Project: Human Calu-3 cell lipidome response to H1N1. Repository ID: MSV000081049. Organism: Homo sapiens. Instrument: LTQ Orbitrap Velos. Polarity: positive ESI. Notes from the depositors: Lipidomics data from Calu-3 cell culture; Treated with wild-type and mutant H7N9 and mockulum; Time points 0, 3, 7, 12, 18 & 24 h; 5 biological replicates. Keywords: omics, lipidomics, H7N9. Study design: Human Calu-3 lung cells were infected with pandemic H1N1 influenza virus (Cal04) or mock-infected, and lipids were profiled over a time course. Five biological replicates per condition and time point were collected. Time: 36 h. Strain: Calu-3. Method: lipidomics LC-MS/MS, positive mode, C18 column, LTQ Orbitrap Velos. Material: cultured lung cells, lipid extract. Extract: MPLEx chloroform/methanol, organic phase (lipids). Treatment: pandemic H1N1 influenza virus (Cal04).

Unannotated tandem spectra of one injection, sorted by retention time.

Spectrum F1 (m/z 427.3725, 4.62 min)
m/z (Th);int
111.0009;28
128.9691;122
141.1366;24
269.1608;1000
287.1446;240
315.2679;25
367.0992;26
409.1965;44
410.2471;36

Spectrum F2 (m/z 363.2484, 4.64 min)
m/z (Th);int
149.0127;115
173.0081;31
247.0391;1000
250.1753;26
265.1251;180
275.1718;27
300.0774;30
302.9994;34
305.0702;269
309.2530;27
318.9846;38
333.0868;35
345.1366;262
346.1320;43
355.2869;47

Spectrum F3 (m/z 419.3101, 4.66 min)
m/z (Th);int
85.0737;77
127.1256;308
149.0497;135
203.9615;26
274.3444;93
275.0949;1000
293.1064;506
297.1734;49
308.9892;23
335.0038;43
359.0322;57
361.0187;40
375.8229;28
378.2932;37
387.3414;47
392.8402;37
401.1943;122
402.0427;90

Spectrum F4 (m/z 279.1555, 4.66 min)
m/z (Th);int
109.0997;219
121.0995;156
130.1540;114
147.1139;166
149.0211;1000
159.1509;103
166.1207;169
189.2131;108
195.1409;124
213.8809;123
226.0672;116
238.0576;111
239.9150;114
254.7848;110
261.1389;188
261.1801;129
261.2187;181
268.7325;109

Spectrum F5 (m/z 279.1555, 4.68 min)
m/z (Th);int
149.0310;212
153.1225;30
155.1514;25
163.0327;23
166.1519;41
167.0758;82
191.1107;44
205.0747;1000
219.2117;63
223.2364;61
233.1404;63
236.1933;21
237.9556;51
243.1896;76
251.2432;28
261.2592;410
262.2100;32

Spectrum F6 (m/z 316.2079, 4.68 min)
m/z (Th);int
102.0900;1000
115.0374;55
123.1150;303
128.1051;55
144.0630;36
316.2072;548

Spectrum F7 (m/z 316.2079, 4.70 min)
m/z (Th);int
111.0856;96
123.1335;232
144.0569;122
184.2314;495
214.1535;106
216.1173;153
239.2558;78
253.1667;163
255.2288;169
255.9794;258
257.1577;325
258.1859;147
272.1957;69
274.7478;120
281.1542;232
288.1873;119
298.1595;1000
299.0724;547

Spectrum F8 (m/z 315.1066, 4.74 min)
m/z (Th);int
90.9352;56
91.0533;110
117.0682;1000
132.9205;55
152.8302;48
174.0180;55
179.0077;61
187.0728;104
187.1086;87
237.1310;57

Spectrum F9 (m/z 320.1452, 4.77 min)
m/z (Th);int
105.0685;43
114.0899;93
124.0740;655
127.0848;57
133.0630;846
142.0842;71
152.1047;64
168.0741;24
179.0676;654
238.1517;35
250.1513;1000
288.1237;22
292.1502;893
320.1447;458

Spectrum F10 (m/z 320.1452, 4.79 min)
m/z (Th);int
114.1336;85
133.0294;325
178.9795;919
238.1474;45
250.1067;1000
288.1579;30
292.2215;724
302.2512;41
303.1457;24

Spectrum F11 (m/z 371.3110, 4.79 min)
m/z (Th);int
101.0582;457
111.0425;1000
128.9516;93
129.0528;828
138.9907;155
147.0632;172
184.8845;51
195.0332;210
244.9579;46
259.8195;41
268.2604;88
285.0025;62
340.7707;47
355.0699;72
361.9574;95
371.3077;106

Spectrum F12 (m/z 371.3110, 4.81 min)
m/z (Th);int
111.0300;66
129.0649;191
147.0639;187
241.0514;313
258.2926;26
259.1514;1000
268.2529;22
271.0703;23
302.1329;58
313.2181;22
327.0780;30
329.1066;24
353.1342;74
354.1718;61
355.0657;190
362.7132;23

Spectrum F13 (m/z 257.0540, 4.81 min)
m/z (Th);int
117.0682;32
131.0474;81
131.0837;230
141.0675;23
144.0549;30
159.0780;1000
257.0531;154

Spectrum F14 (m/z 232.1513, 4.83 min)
m/z (Th);int
98.0590;144
107.0688;748
109.0031;171
115.0741;67
148.9184;63
157.0727;85
157.0986;106
162.0493;61
170.1149;1000
170.9950;94
173.0935;315
174.1250;437
175.1105;87
193.0182;83
200.1035;140
214.1771;332
224.1938;64

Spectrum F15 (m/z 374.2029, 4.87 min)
m/z (Th);int
274.1862;41
286.1862;209
304.1005;708
356.1544;1000
357.1527;116

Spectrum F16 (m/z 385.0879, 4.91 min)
m/z (Th);int
182.9781;78
195.1937;70
227.1482;86
255.1358;304
271.2438;76
273.3230;233
285.2651;87
309.2860;120
322.1105;96
325.1710;199
326.1835;144
327.2298;226
341.1398;145
347.0776;87
350.1393;89
366.7201;432
367.3734;1000
368.2531;136

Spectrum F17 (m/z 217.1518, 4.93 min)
m/z (Th);int
85.0600;217
87.0609;369
90.1043;65
103.1033;202
111.0832;83
142.0337;1000
155.1669;292
157.1334;230
158.1505;303
168.1232;52
171.1051;87
173.1205;165
175.9483;690
185.1176;726
186.0782;52
189.1185;216
199.0202;968
200.0234;122

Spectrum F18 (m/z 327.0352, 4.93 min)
m/z (Th);int
98.9829;314
105.0322;9
117.0084;29
133.0028;31
133.0847;9
153.0676;14
164.9172;12
165.0286;28
174.9894;71
230.9791;13
233.0329;22
251.0417;10
267.0042;9
280.8087;18
290.8047;10
297.0236;11
318.8498;13
327.0349;1000

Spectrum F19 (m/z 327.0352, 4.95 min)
m/z (Th);int
132.9025;26
165.1657;22
174.9669;65
207.1638;32
221.0684;38
250.9558;1000
267.0788;79
269.2344;97
291.2092;23
295.1294;63
299.2278;25
309.1798;104

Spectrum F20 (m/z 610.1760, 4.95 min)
m/z (Th);int
149.0428;164
167.0541;27
221.0813;267
239.0914;126
266.9956;39
281.0475;120
285.0056;236
299.0574;191
339.0357;24
344.9697;45
355.0649;1000
400.9788;120
415.0304;94
418.9887;56

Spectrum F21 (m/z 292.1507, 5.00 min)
m/z (Th);int
124.0739;1000
142.0841;48
227.9220;57
251.9215;30
260.1238;23
261.0353;44
262.0702;51
292.1490;236

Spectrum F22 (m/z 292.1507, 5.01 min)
m/z (Th);int
124.0907;1000
124.9166;38
144.0320;42
192.1045;40
196.1549;59
204.9632;34
218.0922;50
218.9214;42
220.2083;69
230.1877;38
247.2087;562
250.9101;101
260.1146;118
261.0066;54
262.1437;145
264.1498;112
265.0390;40
275.1581;247

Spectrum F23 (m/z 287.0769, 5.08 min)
m/z (Th);int
134.9063;30
153.0704;35
155.0799;61
159.0084;31
163.1433;40
177.0359;845
187.0710;68
192.9993;130
197.1882;37
199.1193;40
217.1763;32
227.0506;172
229.0818;33
243.3042;62
246.1508;34
255.0858;143
269.0911;1000
270.2184;39

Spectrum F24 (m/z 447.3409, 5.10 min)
m/z (Th);int
141.0272;545
149.0922;51
289.1073;1000
307.1189;292
315.0970;51
331.1223;68
344.4080;51
354.9136;46
361.9122;60
362.9742;173
366.0403;48
377.3813;79
387.3083;90
389.2964;295
412.1635;78
429.0502;434
430.0980;226
431.1751;369

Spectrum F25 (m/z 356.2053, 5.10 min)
m/z (Th);int
127.0846;28
188.0806;20
250.1513;773
267.9638;41
274.1272;54
286.1277;797
316.8537;140
320.2282;26
326.8482;30
356.2049;1000

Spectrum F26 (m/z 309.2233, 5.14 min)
m/z (Th);int
117.0905;145
175.0701;326
179.9091;43
191.1679;33
193.0976;65
203.1496;78
221.2451;33
231.1683;40
233.2183;152
235.0904;45
248.9677;96
251.1924;86
263.2934;57
267.1076;39
273.2120;110
274.0497;52
288.2105;103
291.2046;1000

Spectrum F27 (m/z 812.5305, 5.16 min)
m/z (Th);int
207.9387;628
454.2632;89
560.8099;69
605.7042;714
626.5735;46
627.6346;1000
645.7909;46
714.7258;322
725.5718;699
750.8958;48
753.9720;52
768.7599;112
776.2083;61
790.1083;93
794.6045;43
795.8171;49
803.2323;64
804.2263;65

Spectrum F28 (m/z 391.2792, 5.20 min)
m/z (Th);int
112.9975;241
114.0822;186
148.9318;821
149.9406;294
166.9687;130
167.9964;55
261.2555;122
262.0579;258
279.0653;400
280.0944;1000
307.0484;33
329.2072;49
332.0712;46
334.2284;36
357.1009;93
360.1188;32
374.0633;207
375.0623;149

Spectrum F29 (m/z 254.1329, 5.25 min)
m/z (Th);int
144.0969;50
150.0055;184
170.1300;57
172.0641;58
177.0319;46
181.1364;73
186.1552;39
193.0474;66
194.0751;122
195.2152;41
207.1974;30
208.2161;103
218.1274;75
219.1976;183
222.2216;47
226.1942;48
236.1546;1000
237.1780;708

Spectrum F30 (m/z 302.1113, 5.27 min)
m/z (Th);int
113.0080;89
166.0893;113
183.1245;218
186.0453;96
208.0133;102
214.0486;139
216.8579;139
221.1440;105
241.1055;110
242.0166;346
243.2011;144
249.1158;111
256.1032;124
257.0123;96
258.1293;138
284.1628;1000
285.0847;312
293.7554;333

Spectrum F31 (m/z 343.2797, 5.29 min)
m/z (Th);int
119.0769;168
231.0609;1000
240.2257;832
243.0346;370
253.0646;137
255.1127;136
282.9903;104
285.0947;201
287.1519;126
298.0663;115
299.8554;105
302.0448;99
307.2279;92
307.9492;84
313.0180;127
325.1481;742
326.0761;437
326.8499;112

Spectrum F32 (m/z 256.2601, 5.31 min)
m/z (Th);int
131.1039;23
142.9772;21
158.2026;22
159.0632;1000
209.9967;21
215.0764;30
215.9938;44
220.2217;55
221.1810;32
228.1947;55
238.2150;296
239.2059;341

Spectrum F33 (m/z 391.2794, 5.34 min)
m/z (Th);int
71.0968;58
113.1045;240
149.0028;842
166.9612;173
257.0257;25
260.0645;23
261.1184;240
279.1103;1000
373.4007;23

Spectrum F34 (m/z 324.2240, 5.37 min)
m/z (Th);int
99.0791;83
113.0695;302
130.0958;76
142.0955;1000
168.0742;45
170.0901;30
186.0846;697
193.1308;114
195.1465;101
210.1570;632
212.1727;706
236.1366;35
254.1464;881
256.1620;91
264.9834;41
280.2350;46
306.2494;101
324.2252;369

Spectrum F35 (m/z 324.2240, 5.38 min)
m/z (Th);int
142.0564;59
186.0873;87
210.0526;170
212.1116;622
254.0754;1000
256.0735;190
260.9616;20
280.1097;82
306.1257;72
307.0917;36

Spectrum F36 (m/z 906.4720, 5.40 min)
m/z (Th);int
339.1750;32
421.2184;56
429.1056;60
485.4305;34
566.1696;51
605.4437;77
626.4905;34
689.4956;76
707.3384;50
725.3198;233
726.6361;54
743.4191;1000
795.3823;48
817.6189;46
819.7885;134
821.9487;44
863.3739;44
888.4612;139

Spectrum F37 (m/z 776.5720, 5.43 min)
m/z (Th);int
385.3738;94
453.0780;91
519.3884;145
591.7424;1000
593.6251;140
600.1342;91
653.2360;283
656.1344;98
675.9067;120
688.6283;103
691.0924;137
695.3502;95
713.7465;230
722.0668;120
732.1808;119
745.0168;263
754.3691;402
758.9509;227

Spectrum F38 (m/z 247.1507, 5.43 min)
m/z (Th);int
91.0533;376
105.0321;279
113.0581;247
121.0995;348
124.0859;531
135.1154;345
136.0598;1000
159.0773;251
176.9697;287
177.0053;552
179.1167;301
187.1093;427
190.0253;255
205.1572;349
229.0312;271
229.0973;531
229.1166;325
229.1547;823

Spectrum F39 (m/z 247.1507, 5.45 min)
m/z (Th);int
112.9943;1000
131.0028;417
132.9190;43
135.0921;104
149.1091;51
161.0963;65
163.0778;88
169.1194;78
175.0310;37
183.9489;115
189.0616;536
191.1529;74
203.0331;56
205.0594;245
211.1775;98
219.0489;87
229.0620;965
230.0808;193

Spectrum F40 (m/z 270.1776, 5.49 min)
m/z (Th);int
156.0745;47
168.0744;26
171.0739;132
188.1002;26
200.0999;1000
229.9202;172
238.1514;20
239.9156;44
270.1776;110

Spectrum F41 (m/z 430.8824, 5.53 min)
m/z (Th);int
208.9887;99
210.8539;44
318.8941;499
320.8898;1000
373.1663;112
404.0507;20
413.1913;50

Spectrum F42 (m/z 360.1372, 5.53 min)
m/z (Th);int
116.1054;303
123.1145;55
136.0714;405
142.0954;75
142.1193;51
158.8809;36
168.0742;82
229.9209;49
241.1751;119
247.0538;1000
252.1314;54
254.1458;195
269.9612;114
271.9619;74
318.8496;36
319.8530;68
320.8497;539
330.8460;128

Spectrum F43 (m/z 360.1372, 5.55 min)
m/z (Th);int
116.0526;23
135.9971;62
156.9908;20
241.1062;27
246.9778;1000
254.1238;39
274.9387;25
288.1155;49
290.1137;112
300.0508;25
302.0259;21
315.1680;24
316.0865;24
324.0656;26
325.1954;25
328.1765;22
342.3878;69
343.2287;125

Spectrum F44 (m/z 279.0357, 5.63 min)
m/z (Th);int
145.0152;32
149.0508;91
167.0349;75
179.1570;37
203.2216;96
205.0020;1000
219.0900;74
221.1998;49
223.0378;80
233.1179;29
234.2134;37
237.9254;34
243.1493;117
249.2641;32
251.2452;112
260.2031;39
261.1226;481
262.1702;80

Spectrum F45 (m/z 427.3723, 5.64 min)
m/z (Th);int
99.1166;30
101.0583;456
106.9269;22
111.0425;1000
129.0528;588
132.8987;22
136.0594;84
147.0629;69
186.8534;22
203.1273;24
206.0334;23
211.8190;24
269.2093;42
395.9709;27

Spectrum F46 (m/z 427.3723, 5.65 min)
m/z (Th);int
111.0453;34
128.9878;100
269.1648;1000
287.1953;220
409.2148;29
410.2776;37

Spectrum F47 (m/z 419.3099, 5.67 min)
m/z (Th);int
127.1242;519
148.9863;177
265.2539;75
275.0957;1000
278.1964;34
293.1537;531
333.8975;39
357.1513;44
359.1230;123
359.9032;37
361.0366;56
374.4580;35
375.1901;42
384.2444;42
392.1024;50
392.9792;47
401.2059;229
402.2351;126

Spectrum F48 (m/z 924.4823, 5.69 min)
m/z (Th);int
552.7984;196
740.2278;317
748.2999;240
790.4919;164
831.0205;177
837.7021;347
844.2357;292
878.5402;183
880.7275;446
884.7444;441
888.7657;178
889.4432;206
893.9064;223
897.1116;217
902.5557;207
906.3510;1000
907.3853;534
921.8173;177

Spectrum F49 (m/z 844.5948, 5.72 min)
m/z (Th);int
380.3501;42
538.7032;22
571.9235;31
599.7899;28
639.6276;24
658.1083;24
659.6269;1000
660.2294;52
693.4850;41
757.6702;58
760.1361;26
773.2281;59
781.8944;28
801.6613;38
812.4312;23
814.7213;25
826.7024;160
829.3719;35

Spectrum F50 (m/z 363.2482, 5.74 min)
m/z (Th);int
149.0212;161
245.1045;20
247.0257;1000
265.0894;146
303.0185;24
318.9347;35
320.1592;20
327.3716;27
331.1900;29
335.1744;26
345.2149;233
346.1763;110

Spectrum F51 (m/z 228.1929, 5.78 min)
m/z (Th);int
109.1087;23
175.0989;250
193.0816;761
196.1222;27
210.1504;165
211.1083;1000

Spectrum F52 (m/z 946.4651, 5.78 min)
m/z (Th);int
287.1050;60
345.1454;37
643.3350;115
663.3395;24
665.3101;24
703.3717;158
705.3913;32
721.3815;1000
723.3973;95
739.3905;129
765.3710;104
767.3828;28
783.3839;73
806.4209;23
866.4515;62
884.4629;196
928.4526;150
946.4638;119

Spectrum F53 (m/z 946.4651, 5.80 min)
m/z (Th);int
643.6581;31
703.5659;20
721.4796;407
739.5353;153
765.5153;161
767.5420;35
783.4790;660
784.5939;55
866.5667;77
868.5889;90
884.5345;65
914.5439;29
928.5112;1000
929.6080;77

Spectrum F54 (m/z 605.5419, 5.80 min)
m/z (Th);int
93.0686;50
95.0843;763
97.0998;401
107.0840;57
109.0996;466
111.1151;200
121.0994;286
123.1149;264
125.1305;75
135.1150;292
137.1304;115
149.1299;137
151.1457;79
153.1258;43
247.2381;100
265.2485;278
267.2658;76
605.5404;1000

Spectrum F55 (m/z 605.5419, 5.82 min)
m/z (Th);int
265.2941;755
267.3084;390
321.2995;304
325.3681;257
341.2381;269
408.2087;249
517.4623;255
520.2148;261
533.1588;263
545.2057;270
547.1775;288
549.5629;303
561.5389;294
562.2330;381
570.3895;347
587.1613;1000
588.4506;794
596.8331;506

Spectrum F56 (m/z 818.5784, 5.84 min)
m/z (Th);int
184.0480;53
332.1874;48
465.1906;46
562.4260;59
615.4398;48
633.6564;1000
643.9215;51
708.1667;43
713.5116;74
731.5870;349
732.9463;73
739.7854;58
756.1664;62
758.0704;47
775.4498;65
780.7743;50
800.6500;389
818.5902;171

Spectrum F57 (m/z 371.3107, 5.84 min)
m/z (Th);int
101.0583;704
111.0425;1000
116.8577;56
116.9665;505
120.9803;80
128.9518;85
129.0528;698
138.9905;270
147.0631;69
195.0327;834
197.0568;57
201.0510;64
268.2593;697
268.9480;80
278.2667;61
285.0056;146
329.0777;73
361.9554;82

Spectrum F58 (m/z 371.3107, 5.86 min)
m/z (Th);int
111.1023;24
128.9924;177
147.0490;198
241.0822;209
259.1369;1000
268.2879;144
311.0593;69
313.1390;23
329.0603;55
353.1102;95
354.2061;58
355.1470;149

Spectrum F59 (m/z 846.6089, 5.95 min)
m/z (Th);int
475.3343;39
524.1415;38
562.0992;89
564.2458;163
566.4431;34
573.4304;60
605.6335;148
655.8265;41
661.6748;1000
662.9399;39
681.0437;48
708.7803;51
748.5396;54
759.5590;176
785.8401;74
828.6415;58
829.5977;55
843.1830;32

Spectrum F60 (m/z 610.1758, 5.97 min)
m/z (Th);int
149.0426;161
167.0527;23
221.0809;261
225.0397;30
239.0913;126
266.9944;40
281.0467;172
285.0052;267
299.0572;171
344.9702;43
355.0647;1000
400.9785;108
415.0320;97
418.9899;51
489.0448;20

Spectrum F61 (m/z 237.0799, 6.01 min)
m/z (Th);int
105.0322;42
116.9665;1000
134.9767;119
152.9869;30
191.0827;33
193.0982;20
195.0332;832
209.0925;20
219.0772;57
227.9219;37

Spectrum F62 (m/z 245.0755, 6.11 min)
m/z (Th);int
128.9518;19
141.0684;14
157.0629;9
158.0702;183
161.0574;12
174.0649;19
185.0569;178
187.0720;9
189.0880;35
201.0428;14
201.0879;19
213.0511;43
214.0591;101
217.0379;72
217.0826;282
219.0529;13
230.0555;11
245.0769;1000

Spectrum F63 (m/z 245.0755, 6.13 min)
m/z (Th);int
132.0872;119
133.0018;86
145.1080;128
147.0839;186
148.9276;100
163.0823;173
169.2035;108
171.0572;324
185.1361;231
189.0244;112
199.2541;147
200.9472;81
203.2105;122
209.1524;302
213.1150;1000
226.2803;99
227.0594;980
229.1255;86

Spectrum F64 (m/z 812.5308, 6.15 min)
m/z (Th);int
207.9202;930
454.3471;46
556.4408;35
605.6084;899
606.7567;26
627.5661;1000
634.3628;41
645.7712;63
650.2192;40
669.2136;36
714.6063;490
717.4774;36
725.6595;832
727.8381;42
754.5807;29
785.2821;26
794.0706;33
795.4659;93

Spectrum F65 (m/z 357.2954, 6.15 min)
m/z (Th);int
99.0429;39
105.0322;36
105.0693;35
115.0373;354
227.9216;213
237.9177;50
243.0527;197
244.0566;418
267.9637;278
276.8121;48
286.9991;69
295.1263;81
298.8434;55
311.1183;37
316.8536;1000
317.8564;42
326.1423;48
326.8489;181

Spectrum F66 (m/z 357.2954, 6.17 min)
m/z (Th);int
113.1472;129
115.0576;378
133.0694;182
227.1067;206
243.2818;62
244.1315;126
245.1506;1000
245.9054;26
254.1440;28
296.7940;108
297.6936;69
299.2043;62
311.2903;33
326.1837;24
339.2223;315
340.1567;117
341.0734;64
348.6952;23

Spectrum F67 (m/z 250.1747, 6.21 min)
m/z (Th);int
131.0817;51
144.9960;87
152.1685;50
153.0916;50
162.0551;295
180.0561;135
191.0931;47
192.0115;75
204.0898;23
205.0551;186
207.0938;28
208.1219;63
208.9930;142
212.1789;88
218.1249;67
222.2564;285
232.1145;1000
233.1167;245

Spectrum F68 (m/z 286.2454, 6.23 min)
m/z (Th);int
97.0037;39
111.0189;22
124.9981;26
177.0648;1000
224.9629;22

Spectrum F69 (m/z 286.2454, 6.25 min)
m/z (Th);int
85.1043;44
142.0073;36
156.0242;51
177.1788;209
183.0656;42
199.9755;43
200.9464;46
217.1543;39
223.1189;41
226.9154;39
229.1388;39
241.1725;34
244.1435;67
254.2615;79
258.1490;73
268.3369;383
269.1377;1000
269.9947;52

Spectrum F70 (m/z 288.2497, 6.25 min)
m/z (Th);int
106.0848;1000
177.0654;37
178.0682;145
227.1971;310
270.2385;48
288.2493;281

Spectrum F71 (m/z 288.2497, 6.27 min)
m/z (Th);int
106.0698;1000
106.8945;30
177.9504;48
185.1055;28
218.1764;40
227.1784;459
228.0467;39
246.9651;39
256.1329;20
260.2151;42
270.2872;162
271.0577;151
279.8234;25

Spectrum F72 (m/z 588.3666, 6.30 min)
m/z (Th);int
101.0582;41
109.0996;375
113.0586;39
125.0943;148
133.0828;52
155.1042;287
171.0991;356
189.1087;117
227.1241;900
229.1396;73
239.2184;40
288.1687;35
307.1806;44
381.2216;346
383.2366;551
399.2313;1000
553.3273;324
582.4709;43

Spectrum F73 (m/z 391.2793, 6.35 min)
m/z (Th);int
113.0743;300
148.9676;885
166.9556;197
260.9844;229
279.1244;1000
373.2328;65
374.2521;28
391.2835;28

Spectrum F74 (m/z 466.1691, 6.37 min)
m/z (Th);int
113.0583;259
131.0679;60
272.8875;25
299.9891;23
307.7690;30
337.0185;205
393.0804;1000
449.1392;80
